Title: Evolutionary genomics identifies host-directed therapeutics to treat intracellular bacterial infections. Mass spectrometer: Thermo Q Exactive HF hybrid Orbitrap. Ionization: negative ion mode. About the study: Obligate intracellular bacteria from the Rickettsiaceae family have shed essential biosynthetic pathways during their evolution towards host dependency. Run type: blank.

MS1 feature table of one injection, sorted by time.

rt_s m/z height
482 770.3651 4.2e6
482 780.3940 3.2e6
482 894.3717 9.0e5
482 301.7881 5.8e5
482 705.5526 5.7e5
482 331.2672 4.7e5
482 309.1742 4.1e5
482 818.4210 3.2e5
482 367.3581 3.3e5
482 819.6406 3.1e5
483 265.1479 1.2e6
483 782.3968 3.5e5
483 301.7956 3.4e5
483 294.1793 3.8e5
483 544.4411 3.0e5
485 807.4252 5.9e5
490 751.4061 4.0e5
490 811.4001 6.4e5
491 748.4038 1.5e7
494 857.4053 4.3e5
508 835.4568 6.7e5
520 822.4415 3.9e6
520 808.4256 1.9e6
520 805.4258 6.8e5
520 825.4158 2.4e7
520 798.3967 2.2e6
520 922.4033 1.2e6
520 846.4520 3.6e5
521 479.4835 3.3e6
521 301.7950 3.5e5
527 776.4355 8.0e6
554 952.4374 3.8e5
554 833.4579 3.6e5
555 828.4262 5.7e5
556 850.4728 1.9e6
556 836.4571 1.2e6
556 853.4472 1.7e7
556 826.4284 1.3e6
556 856.4507 5.3e5
556 874.4844 3.6e5
